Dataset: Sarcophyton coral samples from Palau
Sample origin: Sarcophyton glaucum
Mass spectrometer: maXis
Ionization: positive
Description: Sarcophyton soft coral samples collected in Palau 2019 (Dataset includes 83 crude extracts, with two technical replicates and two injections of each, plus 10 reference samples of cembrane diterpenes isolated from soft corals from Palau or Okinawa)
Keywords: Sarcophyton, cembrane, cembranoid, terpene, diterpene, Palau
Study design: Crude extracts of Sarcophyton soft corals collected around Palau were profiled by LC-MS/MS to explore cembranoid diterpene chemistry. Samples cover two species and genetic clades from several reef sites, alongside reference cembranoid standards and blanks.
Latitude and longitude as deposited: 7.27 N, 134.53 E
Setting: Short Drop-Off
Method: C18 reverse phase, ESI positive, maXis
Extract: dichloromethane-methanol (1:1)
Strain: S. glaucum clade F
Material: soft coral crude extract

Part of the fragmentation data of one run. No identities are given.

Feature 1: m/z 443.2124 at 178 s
m/z=111.0615 | i=7
m/z=161.0362 | i=6
m/z=165.0317 | i=100
m/z=166.0345 | i=9
m/z=208.0780 | i=7
m/z=277.1417 | i=33
m/z=278.1462 | i=8
m/z=399.2059 | i=15
m/z=400.2088 | i=6
m/z=443.2129 | i=100

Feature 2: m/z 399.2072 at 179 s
m/z=187.1270 | i=1
m/z=197.1129 | i=1
m/z=281.1398 | i=1
m/z=339.1823 | i=19
m/z=340.1877 | i=4
m/z=341.1609 | i=5
m/z=341.1988 | i=2
m/z=342.1660 | i=1
m/z=397.1893 | i=2
m/z=399.2070 | i=100

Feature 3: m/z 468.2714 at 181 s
m/z=166.0609 | i=7
m/z=194.1077 | i=12
m/z=234.1293 | i=19
m/z=262.1737 | i=3
m/z=333.2306 | i=6
m/z=404.2701 | i=100
m/z=405.2744 | i=28
m/z=406.2761 | i=5
m/z=453.2486 | i=4
m/z=468.2710 | i=69

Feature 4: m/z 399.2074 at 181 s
m/z=157.0787 | i=5
m/z=281.1391 | i=11
m/z=339.1833 | i=34
m/z=340.1857 | i=6
m/z=341.1616 | i=61
m/z=342.1638 | i=14
m/z=343.1764 | i=3
m/z=357.1965 | i=10
m/z=397.1922 | i=6
m/z=399.2076 | i=100

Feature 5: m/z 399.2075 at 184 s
m/z=243.1242 | i=1
m/z=339.1833 | i=11
m/z=340.1862 | i=2
m/z=341.1952 | i=1
m/z=357.1949 | i=1
m/z=397.1893 | i=1
m/z=399.2071 | i=100

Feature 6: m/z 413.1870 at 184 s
m/z=207.1006 | i=3
m/z=313.1708 | i=3
m/z=335.1517 | i=3
m/z=353.1631 | i=96
m/z=354.1666 | i=19
m/z=355.1733 | i=8
m/z=357.1902 | i=3
m/z=371.1745 | i=7
m/z=397.1918 | i=2
m/z=413.1862 | i=100

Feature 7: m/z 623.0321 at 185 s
m/z=393.9652 | i=15
m/z=413.9715 | i=10
m/z=415.9662 | i=10
m/z=455.9836 | i=14
m/z=475.9893 | i=16
m/z=477.9853 | i=27
m/z=540.0038 | i=81
m/z=541.0059 | i=8
m/z=558.0150 | i=23
m/z=623.0318 | i=100

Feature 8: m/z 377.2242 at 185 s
m/z=145.0757 | i=13
m/z=157.0771 | i=10
m/z=159.0928 | i=12
m/z=183.0960 | i=16
m/z=197.1133 | i=21
m/z=243.1219 | i=100
m/z=244.1262 | i=15
m/z=253.1795 | i=23
m/z=281.1759 | i=13
m/z=299.1877 | i=12

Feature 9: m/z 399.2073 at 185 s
m/z=144.0554 | i=1
m/z=337.1735 | i=1
m/z=339.1828 | i=11
m/z=340.1867 | i=2
m/z=341.1959 | i=1
m/z=357.1956 | i=1
m/z=397.1904 | i=5
m/z=399.2072 | i=100

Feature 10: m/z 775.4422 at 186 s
m/z=385.1917 | i=3
m/z=387.2069 | i=3
m/z=397.1917 | i=17
m/z=398.1949 | i=4
m/z=399.2076 | i=100
m/z=400.2105 | i=24
m/z=401.2173 | i=6
m/z=413.1880 | i=5

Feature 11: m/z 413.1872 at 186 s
m/z=353.1634 | i=97
m/z=354.1664 | i=22
m/z=355.1745 | i=6
m/z=371.1789 | i=4
m/z=411.1679 | i=2
m/z=413.1868 | i=100

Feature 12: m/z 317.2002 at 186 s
m/z=105.0399 | i=84
m/z=119.0571 | i=92
m/z=131.0588 | i=91
m/z=133.0746 | i=99
m/z=145.0759 | i=86
m/z=157.0770 | i=86
m/z=159.0930 | i=100
m/z=169.0777 | i=88
m/z=171.0935 | i=82
m/z=183.0959 | i=82

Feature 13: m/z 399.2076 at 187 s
m/z=119.0565 | i=1
m/z=144.0549 | i=3
m/z=145.0756 | i=1
m/z=337.1669 | i=3
m/z=339.1837 | i=17
m/z=340.1856 | i=3
m/z=341.1937 | i=2
m/z=357.1903 | i=1
m/z=397.1908 | i=37
m/z=399.2070 | i=100

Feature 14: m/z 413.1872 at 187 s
m/z=145.0767 | i=3
m/z=149.0701 | i=3
m/z=335.1514 | i=4
m/z=337.1641 | i=3
m/z=343.2178 | i=3
m/z=353.1632 | i=89
m/z=354.1674 | i=18
m/z=355.1801 | i=11
m/z=395.1758 | i=3
m/z=413.1869 | i=100

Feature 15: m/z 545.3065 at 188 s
m/z=137.0310 | i=1
m/z=399.2079 | i=1
m/z=467.2723 | i=1
m/z=483.2665 | i=3
m/z=484.2734 | i=2
m/z=485.2833 | i=36
m/z=486.2880 | i=9
m/z=487.2932 | i=2
m/z=543.2914 | i=8
m/z=545.3054 | i=100

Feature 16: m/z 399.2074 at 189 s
m/z=119.0578 | i=1
m/z=135.0536 | i=1
m/z=144.0580 | i=1
m/z=159.0916 | i=2
m/z=337.1677 | i=3
m/z=339.1837 | i=21
m/z=340.1866 | i=4
m/z=341.1951 | i=4
m/z=397.1916 | i=21
m/z=399.2067 | i=100

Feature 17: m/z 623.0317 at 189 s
m/z=393.9647 | i=16
m/z=413.9723 | i=10
m/z=415.9679 | i=9
m/z=455.9819 | i=14
m/z=475.9901 | i=14
m/z=477.9857 | i=29
m/z=540.0034 | i=70
m/z=541.0096 | i=8
m/z=558.0153 | i=23
m/z=623.0319 | i=100

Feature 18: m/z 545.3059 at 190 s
m/z=137.0346 | i=2
m/z=467.2695 | i=2
m/z=483.2676 | i=7
m/z=484.2713 | i=2
m/z=485.2833 | i=75
m/z=486.2883 | i=22
m/z=487.2929 | i=3
m/z=501.2446 | i=3
m/z=543.2895 | i=20
m/z=545.3064 | i=100

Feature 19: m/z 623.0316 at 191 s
m/z=393.9637 | i=17
m/z=413.9705 | i=9
m/z=415.9673 | i=12
m/z=455.9817 | i=13
m/z=475.9915 | i=16
m/z=477.9854 | i=30
m/z=540.0049 | i=79
m/z=541.0090 | i=10
m/z=558.0153 | i=24
m/z=623.0319 | i=100

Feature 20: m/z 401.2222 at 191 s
m/z=119.0559 | i=4
m/z=145.0781 | i=5
m/z=159.0925 | i=4
m/z=339.1845 | i=31
m/z=340.1882 | i=5
m/z=341.1985 | i=18
m/z=343.2152 | i=8
m/z=383.1747 | i=5
m/z=399.2069 | i=73
m/z=401.2223 | i=100

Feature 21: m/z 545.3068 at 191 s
m/z=137.0346 | i=11
m/z=385.1859 | i=3
m/z=483.2651 | i=17
m/z=484.2723 | i=5
m/z=485.2848 | i=100
m/z=486.2868 | i=31
m/z=487.2917 | i=3
m/z=501.2462 | i=4
m/z=543.2922 | i=49
m/z=545.3060 | i=99

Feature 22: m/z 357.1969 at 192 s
m/z=143.0592 | i=54
m/z=145.0761 | i=62
m/z=157.0786 | i=66
m/z=181.0806 | i=97
m/z=183.0960 | i=65
m/z=195.0968 | i=80
m/z=209.1138 | i=76
m/z=251.1644 | i=100
m/z=355.1767 | i=59
m/z=357.1937 | i=73

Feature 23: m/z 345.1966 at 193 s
m/z=133.0744 | i=42
m/z=145.0740 | i=34
m/z=157.0775 | i=55
m/z=159.0931 | i=54
m/z=169.0787 | i=61
m/z=187.0910 | i=40
m/z=197.1125 | i=43
m/z=211.1292 | i=35
m/z=285.1712 | i=38
m/z=343.2148 | i=100

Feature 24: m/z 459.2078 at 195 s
m/z=111.0621 | i=22
m/z=165.0317 | i=12
m/z=247.1280 | i=5
m/z=276.1329 | i=11
m/z=277.1412 | i=100
m/z=278.1440 | i=21
m/z=337.1686 | i=5
m/z=397.1944 | i=5
m/z=399.2089 | i=5
m/z=459.2056 | i=8

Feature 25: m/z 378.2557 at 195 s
m/z=151.0505 | i=44
m/z=163.0524 | i=75
m/z=165.0680 | i=100
m/z=177.0688 | i=47
m/z=191.0860 | i=27
m/z=203.0872 | i=63
m/z=273.1714 | i=32
m/z=283.1557 | i=30
m/z=301.1682 | i=48
m/z=333.1956 | i=78

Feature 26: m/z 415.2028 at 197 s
m/z=337.1660 | i=11
m/z=353.1624 | i=38
m/z=355.1784 | i=87
m/z=356.1798 | i=11
m/z=357.1906 | i=9
m/z=371.1743 | i=60
m/z=372.1788 | i=29
m/z=397.1920 | i=13
m/z=413.1874 | i=40
m/z=415.2024 | i=100

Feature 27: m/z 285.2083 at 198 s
m/z=105.0394 | i=79
m/z=107.0551 | i=79
m/z=119.0572 | i=64
m/z=121.0727 | i=68
m/z=131.0592 | i=68
m/z=133.0745 | i=100
m/z=145.0749 | i=73
m/z=157.0770 | i=92
m/z=159.0938 | i=80
m/z=197.1111 | i=62

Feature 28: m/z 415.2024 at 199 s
m/z=145.0769 | i=7
m/z=297.1344 | i=65
m/z=353.1627 | i=22
m/z=355.1795 | i=73
m/z=356.1811 | i=11
m/z=357.1581 | i=100
m/z=358.1613 | i=8
m/z=371.1750 | i=9
m/z=413.1886 | i=41
m/z=415.2026 | i=77

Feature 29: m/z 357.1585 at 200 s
m/z=143.0598 | i=5
m/z=145.0754 | i=5
m/z=157.0771 | i=5
m/z=169.0786 | i=5
m/z=171.0944 | i=4
m/z=195.0971 | i=6
m/z=197.1130 | i=5
m/z=297.1339 | i=100
m/z=298.1371 | i=15
m/z=357.1580 | i=85

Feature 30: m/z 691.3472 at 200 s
m/z=297.1338 | i=21
m/z=298.1373 | i=4
m/z=357.1583 | i=100
m/z=358.1618 | i=22
m/z=359.1649 | i=3

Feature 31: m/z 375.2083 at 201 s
m/z=119.0575 | i=66
m/z=157.0773 | i=86
m/z=169.0788 | i=73
m/z=183.0955 | i=79
m/z=195.0964 | i=100
m/z=197.1133 | i=69
m/z=199.0928 | i=71
m/z=209.1138 | i=74
m/z=251.1641 | i=95
m/z=269.1754 | i=69

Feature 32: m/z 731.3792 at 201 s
m/z=297.1341 | i=20
m/z=298.1376 | i=4
m/z=355.1779 | i=6
m/z=357.1587 | i=100
m/z=358.1617 | i=19
m/z=397.1907 | i=7
m/z=399.2077 | i=14
m/z=400.2106 | i=4
m/z=401.1875 | i=7
m/z=401.2215 | i=8

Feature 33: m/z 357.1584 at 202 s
m/z=133.0743 | i=5
m/z=157.0764 | i=5
m/z=181.0800 | i=5
m/z=183.0957 | i=5
m/z=195.0971 | i=5
m/z=197.1121 | i=5
m/z=297.1338 | i=100
m/z=298.1380 | i=17
m/z=355.1797 | i=7
m/z=357.1581 | i=80

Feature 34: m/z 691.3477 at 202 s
m/z=297.1339 | i=23
m/z=298.1370 | i=4
m/z=355.1787 | i=5
m/z=357.1586 | i=100
m/z=358.1617 | i=22
m/z=359.1660 | i=4
m/z=359.2090 | i=2

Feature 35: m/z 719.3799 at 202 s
m/z=297.1346 | i=8
m/z=345.2298 | i=5
m/z=355.1786 | i=5
m/z=357.1583 | i=39
m/z=358.1623 | i=8
m/z=385.1910 | i=100
m/z=386.1940 | i=25
m/z=387.2053 | i=14
m/z=399.2075 | i=9
m/z=719.3784 | i=12

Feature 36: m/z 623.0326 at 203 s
m/z=331.9441 | i=8
m/z=393.9636 | i=16
m/z=413.9698 | i=9
m/z=455.9828 | i=13
m/z=475.9895 | i=15
m/z=477.9854 | i=28
m/z=540.0037 | i=72
m/z=541.0067 | i=8
m/z=558.0152 | i=24
m/z=623.0312 | i=100

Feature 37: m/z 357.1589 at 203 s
m/z=131.0582 | i=24
m/z=143.0594 | i=20
m/z=145.0767 | i=30
m/z=157.0775 | i=27
m/z=161.0728 | i=25
m/z=169.0782 | i=21
m/z=171.0945 | i=24
m/z=297.1338 | i=100
m/z=355.1800 | i=22
m/z=357.1581 | i=79

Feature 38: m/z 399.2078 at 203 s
m/z=183.0941 | i=4
m/z=197.1140 | i=5
m/z=337.1671 | i=6
m/z=339.1839 | i=28
m/z=340.1866 | i=7
m/z=341.1981 | i=19
m/z=357.1580 | i=6
m/z=381.1944 | i=6
m/z=397.1921 | i=12
m/z=399.2072 | i=100

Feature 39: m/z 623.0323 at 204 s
m/z=393.9628 | i=15
m/z=413.9704 | i=9
m/z=415.9668 | i=11
m/z=455.9837 | i=14
m/z=475.9901 | i=16
m/z=477.9845 | i=28
m/z=540.0043 | i=79
m/z=541.0070 | i=10
m/z=558.0150 | i=26
m/z=623.0318 | i=100

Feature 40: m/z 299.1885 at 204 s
m/z=105.0393 | i=82
m/z=131.0590 | i=75
m/z=133.0739 | i=88
m/z=143.0597 | i=82
m/z=145.0761 | i=100
m/z=157.0774 | i=81
m/z=159.0923 | i=72
m/z=183.0954 | i=81
m/z=197.1120 | i=89
m/z=253.1804 | i=72

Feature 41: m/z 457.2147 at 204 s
m/z=195.0982 | i=8
m/z=251.1627 | i=9
m/z=337.1674 | i=100
m/z=338.1702 | i=22
m/z=339.1795 | i=8
m/z=397.1921 | i=96
m/z=398.1945 | i=28
m/z=399.2067 | i=32
m/z=455.2301 | i=8
m/z=457.2135 | i=51

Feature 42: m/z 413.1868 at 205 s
m/z=126.0386 | i=2
m/z=147.0897 | i=2
m/z=309.1714 | i=13
m/z=310.1757 | i=3
m/z=353.1628 | i=73
m/z=354.1667 | i=14
m/z=355.1757 | i=9
m/z=369.1951 | i=7
m/z=411.1746 | i=2
m/z=413.1876 | i=100

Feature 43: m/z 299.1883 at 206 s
m/z=105.0392 | i=100
m/z=119.0561 | i=95
m/z=131.0587 | i=100
m/z=133.0733 | i=82
m/z=145.0749 | i=75
m/z=157.0776 | i=81
m/z=159.0932 | i=62
m/z=169.0787 | i=86
m/z=183.0956 | i=79
m/z=197.1136 | i=73

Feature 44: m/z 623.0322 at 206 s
m/z=393.9643 | i=16
m/z=413.9704 | i=10
m/z=415.9659 | i=10
m/z=455.9828 | i=14
m/z=475.9905 | i=15
m/z=477.9850 | i=31
m/z=540.0043 | i=80
m/z=541.0092 | i=9
m/z=558.0157 | i=26
m/z=623.0312 | i=100

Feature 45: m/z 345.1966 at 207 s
m/z=157.0775 | i=48
m/z=159.0567 | i=54
m/z=159.0932 | i=55
m/z=169.0788 | i=100
m/z=173.0742 | i=44
m/z=183.0960 | i=54
m/z=187.0913 | i=67
m/z=249.1486 | i=51
m/z=267.1607 | i=87
m/z=285.1719 | i=99

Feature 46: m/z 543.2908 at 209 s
m/z=156.0563 | i=5
m/z=185.0858 | i=4
m/z=215.1005 | i=14
m/z=483.2687 | i=29
m/z=484.2722 | i=8
m/z=485.2817 | i=14
m/z=486.2853 | i=4
m/z=525.2770 | i=1
m/z=541.2758 | i=2
m/z=543.2910 | i=100

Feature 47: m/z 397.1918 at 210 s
m/z=145.0778 | i=9
m/z=165.0659 | i=9
m/z=169.0757 | i=7
m/z=195.0965 | i=8
m/z=337.1675 | i=37
m/z=338.1683 | i=10
m/z=339.1827 | i=29
m/z=355.1795 | i=11
m/z=381.1955 | i=7
m/z=397.1913 | i=100

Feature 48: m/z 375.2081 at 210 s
m/z=143.0594 | i=66
m/z=145.0752 | i=77
m/z=157.0773 | i=84
m/z=169.0790 | i=68
m/z=195.0973 | i=76
m/z=197.1138 | i=80
m/z=209.1137 | i=79
m/z=251.1638 | i=100
m/z=373.1880 | i=68
m/z=375.2042 | i=83

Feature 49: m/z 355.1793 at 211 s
m/z=119.0568 | i=10
m/z=131.0589 | i=13
m/z=143.0607 | i=14
m/z=145.0750 | i=13
m/z=157.0778 | i=13
m/z=181.0801 | i=11
m/z=195.0942 | i=12
m/z=209.1147 | i=12
m/z=251.1629 | i=12
m/z=355.1796 | i=100

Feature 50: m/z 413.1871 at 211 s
m/z=266.2703 | i=8
m/z=339.1825 | i=6
m/z=353.1637 | i=69
m/z=354.1680 | i=11
m/z=355.1781 | i=26
m/z=367.1794 | i=6
m/z=369.1922 | i=6
m/z=371.1725 | i=6
m/z=411.1722 | i=5
m/z=413.1869 | i=100

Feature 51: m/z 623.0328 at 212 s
m/z=331.9424 | i=9
m/z=393.9627 | i=16
m/z=413.9708 | i=9
m/z=415.9656 | i=10
m/z=455.9835 | i=14
m/z=475.9909 | i=18
m/z=477.9849 | i=30
m/z=540.0039 | i=81
m/z=558.0154 | i=26
m/z=623.0320 | i=100

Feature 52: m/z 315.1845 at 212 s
m/z=105.0390 | i=100
m/z=119.0575 | i=76
m/z=131.0574 | i=76
m/z=133.0739 | i=57
m/z=145.0762 | i=82
m/z=147.0927 | i=60
m/z=159.0929 | i=58
m/z=169.0783 | i=66
m/z=171.0945 | i=57
m/z=215.1244 | i=60

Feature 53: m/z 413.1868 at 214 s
m/z=145.0761 | i=2
m/z=159.0932 | i=2
m/z=351.1484 | i=13
m/z=352.1513 | i=3
m/z=353.1635 | i=67
m/z=354.1674 | i=11
m/z=355.1756 | i=5
m/z=371.1725 | i=2
m/z=411.1712 | i=16
m/z=413.1876 | i=100

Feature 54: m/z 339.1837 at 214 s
m/z=93.0377 | i=10
m/z=105.0382 | i=10
m/z=119.0569 | i=7
m/z=121.0733 | i=8
m/z=131.0582 | i=9
m/z=157.0789 | i=7
m/z=165.0669 | i=11
m/z=185.1133 | i=7
m/z=197.0757 | i=7
m/z=339.1831 | i=100

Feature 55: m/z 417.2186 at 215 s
m/z=121.0728 | i=3
m/z=147.0920 | i=3
m/z=169.0791 | i=4
m/z=195.0959 | i=4
m/z=197.1129 | i=4
m/z=279.1601 | i=4
m/z=355.1781 | i=9
m/z=414.1928 | i=8
m/z=415.2010 | i=13
m/z=417.2181 | i=100

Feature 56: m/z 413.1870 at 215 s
m/z=137.0333 | i=9
m/z=175.0545 | i=3
m/z=215.0893 | i=3
m/z=351.1476 | i=11
m/z=352.1511 | i=3
m/z=353.1635 | i=35
m/z=354.1666 | i=7
m/z=355.1772 | i=8
m/z=411.1718 | i=11
m/z=413.1871 | i=100

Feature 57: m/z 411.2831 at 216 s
m/z=135.0902 | i=10
m/z=137.0335 | i=100
m/z=161.0363 | i=10
m/z=175.0535 | i=37
m/z=177.0693 | i=12
m/z=189.0708 | i=21
m/z=201.0714 | i=19
m/z=215.0887 | i=28
m/z=229.1052 | i=13
m/z=243.1219 | i=15

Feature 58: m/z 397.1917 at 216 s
m/z=137.0327 | i=2
m/z=279.1221 | i=2
m/z=319.1558 | i=2
m/z=337.1681 | i=11
m/z=338.1399 | i=4
m/z=338.1755 | i=2
m/z=339.1468 | i=17
m/z=340.1496 | i=2
m/z=379.1787 | i=4
m/z=397.1916 | i=100

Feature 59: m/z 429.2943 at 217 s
m/z=135.0903 | i=7
m/z=137.0336 | i=100
m/z=138.0368 | i=8
m/z=175.0534 | i=25
m/z=177.0697 | i=19
m/z=189.0704 | i=11
m/z=201.0719 | i=10
m/z=203.0878 | i=8
m/z=215.0886 | i=13
m/z=229.1050 | i=7

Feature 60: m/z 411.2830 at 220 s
m/z=137.0333 | i=100
m/z=161.0369 | i=13
m/z=175.0535 | i=31
m/z=177.0690 | i=15
m/z=189.0705 | i=20
m/z=201.0719 | i=16
m/z=215.0893 | i=26
m/z=229.1051 | i=17
m/z=243.1208 | i=19
m/z=353.1637 | i=71

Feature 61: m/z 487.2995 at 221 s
m/z=121.0723 | i=1
m/z=137.0336 | i=3
m/z=159.0936 | i=1
m/z=163.0519 | i=2
m/z=175.0539 | i=1
m/z=191.0497 | i=9
m/z=413.2247 | i=2
m/z=469.2873 | i=1
m/z=485.2836 | i=21
m/z=487.2990 | i=100

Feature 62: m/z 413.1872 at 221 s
m/z=137.0335 | i=12
m/z=175.0529 | i=4
m/z=189.0697 | i=3
m/z=215.0889 | i=3
m/z=309.1717 | i=10
m/z=353.1630 | i=68
m/z=354.1662 | i=15
m/z=355.1747 | i=4
m/z=369.1939 | i=4
m/z=413.1867 | i=100

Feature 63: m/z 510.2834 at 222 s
m/z=166.0610 | i=13
m/z=234.1300 | i=23
m/z=236.1219 | i=8
m/z=386.2597 | i=48
m/z=387.2635 | i=12
m/z=446.2828 | i=92
m/z=447.2862 | i=25
m/z=450.2598 | i=16
m/z=451.2646 | i=5
m/z=510.2828 | i=100

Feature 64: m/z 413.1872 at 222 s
m/z=137.0335 | i=12
m/z=147.0915 | i=4
m/z=171.0951 | i=4
m/z=175.0527 | i=8
m/z=309.1714 | i=9
m/z=353.1635 | i=75
m/z=354.1673 | i=13
m/z=355.1758 | i=7
m/z=369.1982 | i=4
m/z=413.1866 | i=100

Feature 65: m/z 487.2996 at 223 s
m/z=137.0321 | i=4
m/z=175.0518 | i=2
m/z=191.0495 | i=2
m/z=252.1230 | i=3
m/z=385.2245 | i=5
m/z=413.2235 | i=9
m/z=414.2280 | i=2
m/z=429.2195 | i=2
m/z=485.2835 | i=48
m/z=487.2990 | i=100

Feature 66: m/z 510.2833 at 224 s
m/z=166.0614 | i=13
m/z=234.1297 | i=24
m/z=236.1223 | i=7
m/z=386.2590 | i=48
m/z=387.2606 | i=11
m/z=446.2821 | i=78
m/z=447.2873 | i=25
m/z=450.2589 | i=10
m/z=495.2574 | i=5
m/z=510.2826 | i=100

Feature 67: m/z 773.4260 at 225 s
m/z=337.1680 | i=5
m/z=353.2003 | i=2
m/z=395.2126 | i=3
m/z=397.1919 | i=72
m/z=398.1948 | i=18
m/z=399.2071 | i=100
m/z=400.2106 | i=23
m/z=401.2196 | i=6

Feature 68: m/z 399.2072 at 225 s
m/z=145.0754 | i=2
m/z=243.1212 | i=3
m/z=321.1728 | i=2
m/z=337.1676 | i=4
m/z=339.1832 | i=20
m/z=340.1884 | i=5
m/z=341.1948 | i=2
m/z=381.1960 | i=2
m/z=397.1911 | i=10
m/z=399.2074 | i=100

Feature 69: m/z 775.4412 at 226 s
m/z=337.1678 | i=2
m/z=397.1919 | i=18
m/z=398.1953 | i=6
m/z=399.2074 | i=100
m/z=400.2111 | i=25
m/z=401.2195 | i=9
m/z=403.2381 | i=2

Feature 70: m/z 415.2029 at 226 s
m/z=133.0755 | i=8
m/z=159.0940 | i=11
m/z=337.1674 | i=12
m/z=353.1642 | i=48
m/z=354.1682 | i=9
m/z=355.1795 | i=100
m/z=356.1809 | i=20
m/z=357.1929 | i=11
m/z=413.1889 | i=49
m/z=415.2041 | i=68

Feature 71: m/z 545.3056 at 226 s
m/z=399.2062 | i=1
m/z=467.2729 | i=1
m/z=483.2679 | i=9
m/z=484.2723 | i=3
m/z=485.2837 | i=36
m/z=486.2881 | i=11
m/z=487.2888 | i=2
m/z=543.2908 | i=17
m/z=545.3066 | i=100

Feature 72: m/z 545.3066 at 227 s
m/z=399.2062 | i=1
m/z=467.2717 | i=1
m/z=483.2676 | i=11
m/z=484.2703 | i=4
m/z=485.2840 | i=43
m/z=486.2874 | i=14
m/z=487.2920 | i=2
m/z=543.2905 | i=27
m/z=545.3064 | i=100

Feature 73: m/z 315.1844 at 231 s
m/z=105.0389 | i=96
m/z=119.0571 | i=92
m/z=133.0740 | i=78
m/z=143.0598 | i=90
m/z=145.0763 | i=94
m/z=147.0919 | i=67
m/z=157.0773 | i=88
m/z=159.0924 | i=100
m/z=171.0939 | i=93
m/z=185.1100 | i=72

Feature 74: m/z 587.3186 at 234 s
m/z=299.1887 | i=5
m/z=373.1604 | i=6
m/z=415.1735 | i=10
m/z=457.1858 | i=7
m/z=467.2730 | i=38
m/z=468.2767 | i=11
m/z=527.2959 | i=94
m/z=528.2993 | i=33
m/z=529.3036 | i=6
m/z=587.3183 | i=100

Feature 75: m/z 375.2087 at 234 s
m/z=119.0570 | i=82
m/z=121.0723 | i=81
m/z=133.0744 | i=100
m/z=143.0598 | i=87
m/z=145.0757 | i=87
m/z=157.0773 | i=84
m/z=171.0938 | i=83
m/z=183.0950 | i=83
m/z=185.1115 | i=83
m/z=213.1098 | i=89

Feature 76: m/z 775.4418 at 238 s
m/z=339.1833 | i=3
m/z=381.1961 | i=5
m/z=397.1917 | i=12
m/z=398.1952 | i=4
m/z=399.2074 | i=100
m/z=400.2109 | i=26
m/z=401.2188 | i=8

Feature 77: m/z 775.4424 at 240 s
m/z=337.1675 | i=8
m/z=343.2149 | i=6
m/z=381.1962 | i=7
m/z=397.1916 | i=38
m/z=398.1951 | i=13
m/z=399.2069 | i=100
m/z=400.2108 | i=25
m/z=401.2212 | i=31
m/z=402.2247 | i=7
m/z=403.2378 | i=15

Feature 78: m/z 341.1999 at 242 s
m/z=105.0384 | i=12
m/z=119.0558 | i=11
m/z=143.0589 | i=12
m/z=145.0771 | i=11
m/z=157.0772 | i=13
m/z=169.0793 | i=11
m/z=175.0890 | i=10
m/z=207.0990 | i=10
m/z=339.1779 | i=11
m/z=341.1983 | i=100

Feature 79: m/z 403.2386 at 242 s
m/z=119.0564 | i=8
m/z=121.0724 | i=5
m/z=133.0746 | i=6
m/z=147.0918 | i=7
m/z=175.1264 | i=10
m/z=341.1987 | i=7
m/z=343.2151 | i=77
m/z=344.2184 | i=16
m/z=401.2221 | i=18
m/z=403.2383 | i=100

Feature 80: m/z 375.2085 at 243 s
m/z=121.0737 | i=74
m/z=133.0740 | i=78
m/z=135.0538 | i=89
m/z=143.0591 | i=76
m/z=145.0757 | i=83
m/z=151.0506 | i=81
m/z=157.0769 | i=85
m/z=169.0782 | i=75
m/z=183.0966 | i=76
m/z=373.1905 | i=100

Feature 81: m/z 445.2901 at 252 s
m/z=107.0548 | i=17
m/z=133.0748 | i=17
m/z=135.0905 | i=24
m/z=137.0334 | i=100
m/z=175.0531 | i=30
m/z=189.0707 | i=20
m/z=201.0722 | i=19
m/z=383.1759 | i=18
m/z=383.2122 | i=17
m/z=443.2359 | i=64

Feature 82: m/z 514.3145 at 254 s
m/z=390.2906 | i=14
m/z=392.3076 | i=19
m/z=393.3085 | i=4
m/z=408.3013 | i=16
m/z=409.3054 | i=4
m/z=450.3152 | i=100
m/z=451.3187 | i=26
m/z=454.2907 | i=6
m/z=478.1539 | i=5
m/z=514.3155 | i=99

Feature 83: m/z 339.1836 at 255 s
m/z=133.0749 | i=4
m/z=145.0747 | i=4
m/z=147.0929 | i=3
m/z=151.0880 | i=3
m/z=159.0913 | i=4
m/z=163.0891 | i=3
m/z=171.0934 | i=5
m/z=181.0785 | i=3
m/z=193.0810 | i=3
m/z=339.1836 | i=100

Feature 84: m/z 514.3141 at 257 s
m/z=320.1509 | i=12
m/z=388.2765 | i=6
m/z=390.2919 | i=38
m/z=391.2932 | i=9
m/z=448.2983 | i=6
m/z=450.3144 | i=71
m/z=451.3180 | i=22
m/z=454.2941 | i=14
m/z=512.3032 | i=7
m/z=514.3152 | i=100

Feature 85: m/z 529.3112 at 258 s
m/z=137.0334 | i=2
m/z=234.1108 | i=1
m/z=243.1161 | i=1
m/z=451.2781 | i=1
m/z=469.2888 | i=38
m/z=470.2920 | i=12
m/z=471.2957 | i=2
m/z=485.2540 | i=3
m/z=486.2572 | i=1
m/z=529.3116 | i=100

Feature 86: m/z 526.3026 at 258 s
m/z=137.0335 | i=14
m/z=234.1111 | i=5
m/z=243.1173 | i=9
m/z=252.1227 | i=7
m/z=466.2791 | i=5
m/z=469.2891 | i=100
m/z=470.2920 | i=18
m/z=485.2542 | i=25
m/z=486.2578 | i=7
m/z=503.2650 | i=4

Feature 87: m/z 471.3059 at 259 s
m/z=135.0910 | i=4
m/z=137.0335 | i=20
m/z=175.0535 | i=5
m/z=177.0692 | i=8
m/z=189.0702 | i=5
m/z=194.1076 | i=4
m/z=215.0887 | i=4
m/z=243.1223 | i=4
m/z=333.2303 | i=7
m/z=469.2882 | i=100

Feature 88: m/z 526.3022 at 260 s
m/z=137.0334 | i=6
m/z=234.1102 | i=2
m/z=243.1170 | i=4
m/z=252.1228 | i=3
m/z=466.2777 | i=3
m/z=467.2742 | i=4
m/z=469.2888 | i=100
m/z=470.2915 | i=18
m/z=485.2542 | i=11
m/z=486.2582 | i=3

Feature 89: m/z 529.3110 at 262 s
m/z=451.2762 | i=1
m/z=467.2725 | i=1
m/z=468.2749 | i=1
m/z=469.2890 | i=27
m/z=470.2929 | i=8
m/z=471.2967 | i=2
m/z=511.3012 | i=1
m/z=512.3069 | i=1
m/z=527.2944 | i=4
m/z=529.3115 | i=100

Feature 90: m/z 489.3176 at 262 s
m/z=107.0553 | i=10
m/z=109.0713 | i=7
m/z=121.0727 | i=8
m/z=135.0904 | i=17
m/z=137.0335 | i=100
m/z=138.0367 | i=11
m/z=147.0919 | i=7
m/z=149.1082 | i=6
m/z=175.0531 | i=14
m/z=189.0708 | i=7

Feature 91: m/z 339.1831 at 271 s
m/z=91.0213 | i=2
m/z=93.0371 | i=2
m/z=95.0537 | i=2
m/z=107.0546 | i=3
m/z=119.0559 | i=2
m/z=133.0735 | i=2
m/z=145.0756 | i=3
m/z=159.0928 | i=2
m/z=169.0774 | i=3
m/z=339.1830 | i=100

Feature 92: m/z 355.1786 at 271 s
m/z=105.0394 | i=4
m/z=107.0546 | i=4
m/z=119.0564 | i=3
m/z=133.0750 | i=3
m/z=145.0756 | i=4
m/z=157.0769 | i=4
m/z=181.0800 | i=3
m/z=311.1581 | i=4
m/z=329.1684 | i=4
m/z=355.1795 | i=100

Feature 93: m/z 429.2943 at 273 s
m/z=109.0717 | i=7
m/z=135.0913 | i=8
m/z=137.0334 | i=100
m/z=138.0372 | i=9
m/z=175.0532 | i=28
m/z=177.0694 | i=9
m/z=189.0705 | i=12
m/z=201.0708 | i=11
m/z=203.0873 | i=7
m/z=215.0877 | i=11

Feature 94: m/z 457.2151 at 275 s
m/z=133.0743 | i=6
m/z=145.0754 | i=6
m/z=175.0902 | i=7
m/z=337.1678 | i=65
m/z=338.1695 | i=17
m/z=397.1920 | i=100
m/z=398.1950 | i=25
m/z=399.2063 | i=18
m/z=455.1992 | i=6
m/z=457.2158 | i=72

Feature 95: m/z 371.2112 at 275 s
m/z=107.0547 | i=6
m/z=119.0564 | i=10
m/z=133.0743 | i=6
m/z=145.0770 | i=6
m/z=149.0725 | i=6
m/z=171.0940 | i=6
m/z=209.1136 | i=5
m/z=311.1891 | i=13
m/z=369.1956 | i=59
m/z=371.2104 | i=100

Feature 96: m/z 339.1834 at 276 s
m/z=95.0533 | i=7
m/z=109.0718 | i=8
m/z=121.0735 | i=8
m/z=133.0746 | i=7
m/z=135.0904 | i=8
m/z=145.0768 | i=7
m/z=147.0911 | i=7
m/z=175.1274 | i=7
m/z=337.1671 | i=6
m/z=339.1830 | i=100

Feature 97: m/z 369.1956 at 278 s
m/z=105.0384 | i=2
m/z=107.0555 | i=2
m/z=119.0552 | i=2
m/z=131.0582 | i=3
m/z=133.0744 | i=2
m/z=145.0755 | i=2
m/z=151.0876 | i=2
m/z=159.0938 | i=2
m/z=367.1807 | i=2
m/z=369.1953 | i=100

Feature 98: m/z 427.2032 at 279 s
m/z=133.0749 | i=5
m/z=137.0333 | i=6
m/z=147.0925 | i=5
m/z=159.0929 | i=5
m/z=211.1299 | i=6
m/z=281.2137 | i=5
m/z=367.1797 | i=100
m/z=368.1826 | i=19
m/z=369.1945 | i=34
m/z=427.2029 | i=56

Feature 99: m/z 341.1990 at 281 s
m/z=93.0370 | i=2
m/z=105.0390 | i=2
m/z=109.0721 | i=2
m/z=131.0585 | i=2
m/z=145.0752 | i=2
m/z=159.0931 | i=2
m/z=185.1104 | i=2
m/z=197.1129 | i=2
m/z=339.1823 | i=8
m/z=341.1990 | i=100

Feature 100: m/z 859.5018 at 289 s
m/z=413.2252 | i=2
m/z=457.2174 | i=2
m/z=467.2702 | i=3
m/z=511.2829 | i=2
m/z=543.2917 | i=20
m/z=544.2957 | i=7
m/z=545.2995 | i=2
m/z=841.4905 | i=2
m/z=857.4905 | i=3
m/z=859.5013 | i=100
